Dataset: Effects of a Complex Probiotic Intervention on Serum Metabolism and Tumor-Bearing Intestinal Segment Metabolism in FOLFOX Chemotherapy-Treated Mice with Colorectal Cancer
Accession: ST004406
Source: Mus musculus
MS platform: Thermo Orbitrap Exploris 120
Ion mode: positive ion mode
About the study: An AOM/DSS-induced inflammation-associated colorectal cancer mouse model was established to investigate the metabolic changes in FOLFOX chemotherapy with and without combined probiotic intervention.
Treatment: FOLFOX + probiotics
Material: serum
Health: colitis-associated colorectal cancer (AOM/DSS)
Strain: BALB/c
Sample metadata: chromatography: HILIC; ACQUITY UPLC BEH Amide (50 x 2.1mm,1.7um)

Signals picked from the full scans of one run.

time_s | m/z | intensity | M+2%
67 | 393.225 | 8.6e4 | -
68 | 324.059 | 2.3e6 | -
68 | 308.085 | 1.4e6 | -
68 | 87.055 | 3.0e5 | -
68 | 337.143 | 2.2e5 | -
68 | 510.356 | 2.2e5 | -
68 | 165.066 | 1.8e5 | -
68 | 325.017 | 1.7e5 | -
68 | 213.148 | 1.5e5 | -
68 | 89.035 | 1.4e5 | -
68 | 92.629 | 1.3e5 | -
68 | 416.301 | 1.3e5 | -
68 | 331.205 | 9.7e4 | -
68 | 821.589 | 9.3e4 | -
68 | 90.521 | 7.9e4 | -
68 | 112.050 | 1.4e6 | -
68 | 267.059 | 5.0e5 | -
68 | 96.922 | 3.2e5 | -
68 | 484.436 | 2.2e5 | -
68 | 841.715 | 1.9e5 | -
68 | 827.703 | 1.5e5 | -
68 | 364.142 | 1.0e5 | -
69 | 777.591 | 2.2e6 | -
69 | 363.217 | 1.5e6 | -
69 | 150.076 | 3.3e5 | -
69 | 498.325 | 2.6e5 | -
69 | 80.948 | 2.2e5 | -
69 | 186.066 | 1.8e5 | -
69 | 114.893 | 1.5e5 | -
69 | 738.088 | 1.2e5 | -
69 | 454.294 | 1.1e5 | -
70 | 257.113 | 1.5e6 | -
70 | 245.077 | 1.3e6 | -
70 | 79.230 | 1.1e6 | -
70 | 741.099 | 6.6e5 | -
70 | 718.022 | 6.2e5 | -
70 | 89.962 | 5.3e5 | -
70 | 220.108 | 4.0e5 | -
70 | 482.405 | 2.2e5 | -
70 | 156.984 | 2.0e5 | -
